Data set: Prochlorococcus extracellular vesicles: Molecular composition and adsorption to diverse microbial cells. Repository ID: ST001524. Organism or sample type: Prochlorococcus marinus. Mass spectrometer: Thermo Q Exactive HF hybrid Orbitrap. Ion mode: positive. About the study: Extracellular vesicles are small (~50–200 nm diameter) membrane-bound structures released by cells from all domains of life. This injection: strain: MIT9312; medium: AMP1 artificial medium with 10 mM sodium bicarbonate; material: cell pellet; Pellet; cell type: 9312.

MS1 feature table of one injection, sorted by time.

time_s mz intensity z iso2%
538 181.083 4.3e5 - -
538 377.160 3.2e5 - -
538 107.024 3.0e5 - -
538 165.521 2.8e5 - -
538 166.626 2.8e5 - -
538 266.047 2.6e5 - -
538 192.138 2.1e5 - -
538 279.019 2.0e5 - -
538 214.099 1.9e5 - -
538 195.088 9.5e4 - -
538 269.040 8.5e4 - -
538 223.094 8.1e4 - -
538 360.964 6.7e4 - -
539 183.075 3.3e5 - -
539 186.038 1.5e5 - -
539 113.046 1.2e5 - -
539 231.116 9.2e4 - -
539 485.004 8.5e4 - -
539 281.023 8.2e4 - -
539 292.023 6.6e4 - -
540 276.119 6.6e4 - -
541 184.083 1.7e5 - -
541 215.094 1.4e5 - -
542 154.072 1.7e5 - -
542 232.119 6.3e4 - -
542 183.071 5.9e4 - -
543 479.187 4.3e5 1 -
543 205.083 7.4e4 - -
544 199.181 6.6e4 - -
544 270.279 6.6e4 - -
544 313.065 6.1e4 - -
544 223.192 5.7e4 - -
544 177.077 5.6e4 - -
544 313.814 5.5e4 - -
544 93.022 5.6e4 - -
544 217.894 5.6e4 - -
544 173.082 5.6e4 - -
545 170.129 5.7e4 - -
545 182.191 5.4e4 - -
546 104.107 1.2e5 - -
546 115.060 6.4e4 - -
547 139.050 1.5e5 - -
547 724.013 5.5e4 - -
547 215.897 5.4e4 - -
548 718.022 1.6e5 - -
548 171.186 5.9e4 - -
548 193.002 5.5e4 - -
549 720.019 1.5e5 - -
549 183.037 6.3e4 - -
549 203.043 6.1e4 - -
549 199.119 6.0e4 - -
550 380.185 6.7e4 - -
551 182.077 7.3e4 - -
554 218.114 1.4e5 - -
554 201.087 1.3e5 - -
554 159.076 5.8e4 - -
556 258.108 1.9e5 - -
558 345.003 6.0e4 - -
559 91.055 2.0e5 - -
560 284.099 6.2e5 1 -
561 418.189 6.4e4 - -
562 152.057 5.9e5 - -
562 217.155 5.5e4 - -
563 417.185 3.0e5 - -
563 716.025 1.4e5 - -
563 94.546 1.1e5 - -
563 160.076 8.6e4 - -
564 343.006 8.7e4 - -
564 757.092 6.9e4 - -
564 215.043 6.5e4 - -
565 414.162 4.3e5 - -
567 238.093 3.6e5 - -
567 157.097 2.4e5 - -
568 415.165 9.1e4 - -
569 147.076 2.7e5 - -
569 491.253 2.6e5 1 -
569 432.172 1.7e5 - -
570 157.170 4.5e5 1 -
571 190.107 5.0e5 1 -
571 213.094 8.8e4 - -
571 184.170 7.3e4 - -
572 714.029 8.1e4 - -
574 234.097 6.6e4 - -
574 500.054 1.0e5 - -
574 107.049 6.0e4 - -
576 114.092 3.2e5 - -
576 176.071 1.3e5 - -
576 210.197 8.1e4 - -
576 80.948 8.0e4 - -
576 121.053 6.2e4 - -
577 94.546 1.2e5 - -
578 397.044 1.8e5 - -
578 666.055 9.6e4 - -
579 823.068 1.1e5 - -
579 153.984 5.4e4 - -
581 214.017 7.9e4 - -
582 388.182 2.3e5 1 -
582 714.564 9.0e4 1 -
582 825.063 6.4e4 - -
583 181.038 4.2e5 - -
583 656.069 3.2e5 - -
583 872.076 2.5e5 - -
583 452.045 1.7e5 - -
583 337.050 1.5e5 - -
583 608.058 1.4e5 - -
583 230.047 1.2e5 - -
583 870.080 1.2e5 - -
583 417.555 1.2e5 - -
583 604.064 1.2e5 - -
583 205.986 1.2e5 - -
583 654.072 1.0e5 - -
583 554.557 8.6e4 - -
583 722.052 7.5e4 - -
583 313.545 6.7e4 - -
583 502.051 6.4e4 - -
584 550.063 3.8e5 - -
584 119.049 1.7e5 - -
584 877.069 1.4e5 - -
584 94.546 1.2e5 - -
584 421.549 7.7e4 - -
584 207.098 5.7e4 - -
585 165.055 6.0e5 1 -
585 123.044 3.6e5 - -
585 207.983 1.3e5 - -
585 223.108 1.1e5 - -
585 95.050 7.2e4 - -
585 170.994 6.9e4 - -
585 177.087 6.0e4 - -
586 218.102 2.0e5 - -
586 147.044 1.6e5 - -
586 224.059 1.4e5 - -
586 558.051 9.6e4 - -
586 712.567 9.0e4 - -
586 725.049 6.9e4 - -
586 815.078 6.1e4 - -
586 327.130 5.8e4 - -
587 658.067 5.3e5 - -
587 873.075 2.4e5 - -
587 365.550 1.3e5 - -
587 557.052 1.1e5 - -
587 153.041 1.1e5 - -
587 471.557 8.1e4 - -
587 418.194 6.8e4 - -
588 605.063 4.9e5 - -
588 609.057 2.7e5 1 -
588 664.058 2.4e5 - -
588 341.044 1.4e5 - -
588 601.068 8.3e4 - -
588 878.068 8.1e4 - -
588 244.093 7.4e4 - -
588 206.102 3.4e5 1 -
588 419.552 1.9e5 - -
588 418.553 1.7e5 - -
588 498.057 9.2e4 - -
588 507.045 5.5e4 - -
589 344.041 3.3e5 - -
589 874.073 3.1e5 1 68
589 289.041 2.4e5 - -
589 392.051 1.1e5 - -
589 366.549 1.1e5 - -
589 173.092 9.1e4 - -
589 158.981 9.0e4 - -
589 234.041 8.6e4 - -
589 312.547 8.1e4 - -
589 363.553 5.6e4 - -
590 395.047 5.9e5 - -
590 660.064 5.9e5 1 75
590 551.061 5.5e5 - -
590 495.063 4.9e5 - -
590 389.056 4.8e5 - -
590 242.223 4.7e5 - -
590 447.051 2.3e5 - -
590 505.048 2.1e5 - -
590 871.078 1.8e5 - -
590 250.128 1.6e5 - -
590 821.071 1.6e5 - -
590 143.154 1.6e5 - -
590 232.044 1.4e5 - -
590 817.076 1.4e5 - -
590 364.552 1.1e5 - -
590 311.548 9.5e4 - -
590 472.555 8.7e4 - -
590 552.559 8.6e4 - -
590 443.057 8.5e4 - -
590 553.558 8.2e4 - -
590 180.138 8.1e4 - -
590 714.565 7.7e4 - -
590 713.566 7.4e4 - -
590 551.561 7.1e4 - -
590 367.547 7.0e4 - -
590 473.553 6.2e4 - -
590 310.550 5.4e4 - -
591 607.060 5.0e5 - -
591 723.052 2.9e5 - -
591 445.054 2.7e5 - -
591 603.065 2.5e5 - -
591 339.048 2.3e5 - -
591 606.062 2.1e5 - -
591 819.073 2.0e5 - -
591 420.550 1.4e5 - -
